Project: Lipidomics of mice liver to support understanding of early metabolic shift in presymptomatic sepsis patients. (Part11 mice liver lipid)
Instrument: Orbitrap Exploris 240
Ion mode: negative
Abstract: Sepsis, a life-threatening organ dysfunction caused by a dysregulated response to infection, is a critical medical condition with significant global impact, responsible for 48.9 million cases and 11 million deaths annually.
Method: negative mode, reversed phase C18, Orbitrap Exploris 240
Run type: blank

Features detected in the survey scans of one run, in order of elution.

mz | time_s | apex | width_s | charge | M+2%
352.853 | 471 | 7.2e4 | 3 | - | -
200.859 | 471 | 4.7e4 | 18 | - | -
241.946 | 471 | 2.8e4 | 8 | - | -
619.788 | 471 | 2.7e4 | 5 | - | -
222.811 | 472 | 3.0e4 | 23 | - | -
418.071 | 472 | 2.9e4 | 13 | - | -
208.936 | 472 | 2.6e4 | 9 | - | -
326.904 | 473 | 3.1e4 | 23 | - | -
318.023 | 473 | 2.9e4 | 14 | - | -
381.859 | 473 | 2.6e4 | 17 | - | -
441.891 | 474 | 3.5e4 | 28 | - | -
568.831 | 474 | 2.8e4 | 19 | - | -
269.932 | 474 | 2.7e4 | 4 | - | -
786.768 | 474 | 3.2e4 | 9 | - | -
436.816 | 475 | 3.1e4 | 13 | - | -
225.002 | 475 | 2.7e4 | 11 | - | -
528.863 | 476 | 4.5e4 | 13 | - | -
311.875 | 476 | 3.5e4 | 11 | - | -
440.909 | 476 | 3.3e4 | 81 | - | -
482.870 | 476 | 2.7e4 | 10 | - | -
429.877 | 477 | 4.2e4 | 9 | - | -
374.846 | 477 | 3.0e4 | 42 | - | -
495.846 | 477 | 2.7e4 | 3 | - | -
836.779 | 477 | 2.7e4 | 7 | - | -
519.849 | 478 | 2.9e4 | 7 | - | -
530.867 | 479 | 3.5e4 | 84 | - | -
473.851 | 479 | 3.5e4 | 15 | - | -
842.733 | 479 | 3.1e4 | 29 | - | -
562.817 | 480 | 2.8e4 | 18 | - | -
525.866 | 480 | 3.6e4 | 23 | - | -
452.844 | 480 | 3.1e4 | 36 | - | -
684.826 | 480 | 2.9e4 | 18 | - | -
370.886 | 481 | 3.7e4 | 42 | - | -
336.931 | 481 | 3.1e4 | 3 | - | -
687.773 | 481 | 3.1e4 | 5 | - | -
227.493 | 481 | 2.7e4 | 40 | - | -
476.852 | 481 | 2.7e4 | 15 | - | -
310.905 | 481 | 2.6e4 | 19 | - | -
942.205 | 482 | 5.1e4 | 10 | - | -
588.820 | 482 | 3.9e4 | 12 | - | -
706.758 | 482 | 3.9e4 | 11 | - | -
630.804 | 482 | 3.5e4 | 10 | - | -
568.832 | 482 | 3.1e4 | 4 | - | -
1065.206 | 482 | 2.7e4 | 3 | - | -
943.204 | 482 | 6.0e4 | 8 | 1 | 66
520.832 | 482 | 4.6e4 | 15 | - | -
328.880 | 482 | 2.9e4 | 8 | - | -
424.843 | 483 | 2.8e4 | 5 | - | -
1041.122 | 484 | 8.5e4 | 9 | - | -
1040.123 | 484 | 7.9e4 | 7 | - | -
941.204 | 484 | 7.7e4 | 8 | - | -
836.778 | 484 | 3.7e4 | 25 | - | -
1068.067 | 484 | 3.5e4 | 7 | 1 | -
501.858 | 484 | 3.2e4 | 14 | - | -
619.787 | 484 | 3.2e4 | 14 | - | -
1055.098 | 484 | 3.1e4 | 4 | - | -
826.751 | 484 | 2.7e4 | 11 | - | -
260.983 | 484 | 2.7e4 | 9 | - | -
436.816 | 485 | 3.8e4 | 4 | - | -
440.828 | 485 | 2.8e4 | 7 | - | -
564.829 | 486 | 4.4e4 | 18 | - | -
593.853 | 486 | 2.9e4 | 9 | - | -
572.850 | 486 | 4.0e4 | 10 | - | -
543.224 | 486 | 3.4e4 | 16 | - | -
388.874 | 486 | 2.6e4 | 66 | - | -
508.815 | 488 | 3.5e4 | 30 | - | -
223.886 | 488 | 2.9e4 | 20 | - | -
625.803 | 488 | 2.7e4 | 12 | - | -
996.552 | 488 | 4.6e4 | 12 | - | -
503.140 | 488 | 3.1e4 | 10 | - | -
923.077 | 488 | 3.1e4 | 9 | - | -
391.887 | 488 | 3.1e4 | 42 | - | -
780.759 | 488 | 2.8e4 | 14 | - | -
881.565 | 488 | 2.6e4 | 8 | - | -
787.575 | 489 | 8.3e4 | 9 | 1 | 39
869.164 | 489 | 6.0e4 | 8 | 1 | 78
258.952 | 489 | 3.4e4 | 26 | - | -
444.105 | 489 | 2.8e4 | 11 | - | -
348.984 | 489 | 2.6e4 | 23 | - | -
933.577 | 490 | 8.0e4 | 10 | 1 | -
1063.536 | 490 | 5.9e4 | 8 | - | -
947.180 | 490 | 5.1e4 | 13 | 1 | -
872.163 | 490 | 4.8e4 | 5 | 1 | -
855.562 | 490 | 4.3e4 | 9 | - | -
814.593 | 490 | 3.9e4 | 11 | - | -
925.075 | 490 | 2.6e4 | 5 | - | -
313.054 | 490 | 6.9e4 | 32 | - | -
849.565 | 490 | 5.6e4 | 8 | - | -
1001.566 | 490 | 4.2e4 | 9 | 1 | -
790.781 | 490 | 4.2e4 | 8 | - | -
418.071 | 490 | 3.6e4 | 19 | - | -
774.744 | 490 | 3.3e4 | 11 | - | -
284.950 | 490 | 2.8e4 | 25 | - | -
274.960 | 491 | 4.4e4 | 14 | - | -
1125.506 | 491 | 3.9e4 | 6 | - | -
922.075 | 491 | 3.5e4 | 6 | - | -
616.839 | 491 | 3.3e4 | 36 | - | -
716.778 | 491 | 3.1e4 | 7 | - | -
324.942 | 491 | 2.9e4 | 16 | - | -
210.956 | 491 | 2.8e4 | 9 | - | -
800.613 | 491 | 6.2e4 | 9 | - | -
222.028 | 491 | 3.8e4 | 21 | - | -
764.780 | 491 | 2.8e4 | 7 | - | -
300.003 | 491 | 2.8e4 | 15 | - | -
562.817 | 491 | 2.6e4 | 14 | - | -
582.817 | 492 | 3.7e4 | 8 | - | -
225.002 | 492 | 3.2e4 | 68 | - | -
223.839 | 493 | 6.0e4 | 41 | - | -
462.879 | 493 | 4.4e4 | 9 | - | -
728.812 | 493 | 3.0e4 | 21 | - | -
227.796 | 493 | 3.0e4 | 4 | - | -
259.816 | 493 | 5.6e4 | 26 | - | -
344.885 | 493 | 3.4e4 | 78 | - | -
230.766 | 493 | 2.9e4 | 9 | - | -
618.222 | 495 | 3.4e4 | 31 | - | -
366.911 | 495 | 3.0e4 | 60 | - | -
535.288 | 496 | 2.8e4 | 40 | - | -
452.862 | 497 | 3.9e4 | 49 | - | -
656.807 | 497 | 2.9e4 | 6 | - | -
283.856 | 497 | 3.4e4 | 9 | - | -
275.824 | 497 | 3.1e4 | 12 | - | -
273.827 | 497 | 2.8e4 | 17 | - | -
219.863 | 497 | 2.7e4 | 12 | - | -
291.200 | 498 | 3.1e4 | 104 | - | -
310.905 | 498 | 2.8e4 | 40 | - | -
260.983 | 498 | 2.6e4 | 14 | - | -
371.901 | 499 | 2.9e4 | 11 | - | -
496.103 | 500 | 3.7e4 | 32 | - | -
227.895 | 500 | 2.8e4 | 13 | - | -
708.759 | 500 | 2.7e4 | 5 | - | -
842.795 | 501 | 3.1e4 | 4 | - | -
299.919 | 501 | 2.8e4 | 21 | - | -
473.852 | 501 | 2.6e4 | 17 | - | -
346.881 | 502 | 3.2e4 | 25 | - | -
504.804 | 502 | 2.8e4 | 27 | - | -
587.836 | 503 | 2.9e4 | 12 | - | -
690.778 | 503 | 3.3e4 | 29 | - | -
257.956 | 505 | 3.3e4 | 5 | - | -
760.765 | 506 | 3.0e4 | 5 | - | -
684.827 | 507 | 3.1e4 | 48 | - | -
568.832 | 507 | 2.8e4 | 14 | - | -
842.733 | 508 | 2.8e4 | 17 | - | -
598.853 | 508 | 2.6e4 | 7 | - | -
253.960 | 508 | 2.6e4 | 21 | - | -
520.832 | 508 | 3.5e4 | 23 | - | -
650.801 | 508 | 3.3e4 | 9 | - | -
784.766 | 509 | 3.0e4 | 15 | - | -
706.759 | 509 | 2.7e4 | 9 | - | -
702.747 | 509 | 2.6e4 | 7 | - | -
608.331 | 510 | 3.6e4 | 11 | - | -
248.849 | 510 | 2.7e4 | 30 | - | -
203.845 | 510 | 2.7e4 | 7 | - | -
361.889 | 511 | 5.0e4 | 5 | - | -
263.852 | 511 | 4.0e4 | 32 | - | -
200.859 | 512 | 7.5e4 | 3 | - | -
424.911 | 513 | 8.7e4 | 283 | - | -
572.850 | 513 | 3.4e4 | 31 | - | -
634.761 | 513 | 3.0e4 | 10 | - | -
222.842 | 514 | 2.7e4 | 21 | - | -
572.791 | 514 | 2.6e4 | 20 | - | -
790.783 | 514 | 3.1e4 | 48 | - | -
780.760 | 515 | 3.4e4 | 48 | - | -
718.786 | 515 | 3.1e4 | 17 | - | -
253.960 | 515 | 2.8e4 | 21 | - | -
619.786 | 519 | 3.9e4 | 9 | - | -
562.817 | 519 | 3.3e4 | 27 | - | -
371.901 | 519 | 3.1e4 | 13 | - | -
622.790 | 520 | 2.8e4 | 7 | - | -
318.852 | 521 | 3.0e4 | 25 | - | -
598.855 | 521 | 2.8e4 | 4 | - | -
218.817 | 523 | 7.3e4 | 47 | - | -
339.916 | 523 | 4.7e4 | 8 | - | -
433.871 | 523 | 4.3e4 | 6 | - | -
557.815 | 523 | 4.3e4 | 20 | - | -
501.859 | 523 | 3.3e4 | 18 | - | -
391.887 | 523 | 3.3e4 | 44 | - | -
273.827 | 523 | 3.2e4 | 7 | - | -
858.768 | 523 | 2.6e4 | 6 | - | -
305.936 | 524 | 8.7e4 | 3 | - | -
244.895 | 524 | 6.8e4 | 7 | - | -
341.913 | 524 | 6.7e4 | 3 | - | -
252.927 | 524 | 6.7e4 | 3 | - | -
297.869 | 524 | 6.7e4 | 162 | - | -
349.944 | 524 | 6.5e4 | 8 | - | -
512.166 | 524 | 5.7e4 | 4 | - | -
429.877 | 524 | 5.3e4 | 3 | - | -
618.784 | 524 | 5.3e4 | 3 | - | -
227.894 | 524 | 5.2e4 | 3 | - | -
299.919 | 524 | 4.8e4 | 4 | - | -
283.856 | 524 | 4.6e4 | 3 | - | -
265.850 | 524 | 4.5e4 | 9 | - | -
231.871 | 524 | 4.5e4 | 12 | - | -
241.946 | 524 | 4.4e4 | 4 | - | -
227.796 | 524 | 4.0e4 | 5 | - | -
427.858 | 524 | 4.0e4 | 9 | - | -
418.071 | 524 | 3.7e4 | 16 | - | -
473.851 | 524 | 3.4e4 | 22 | - | -
351.941 | 524 | 3.3e4 | 14 | - | -
307.936 | 524 | 3.3e4 | 5 | - | -
625.803 | 524 | 3.2e4 | 28 | - | -
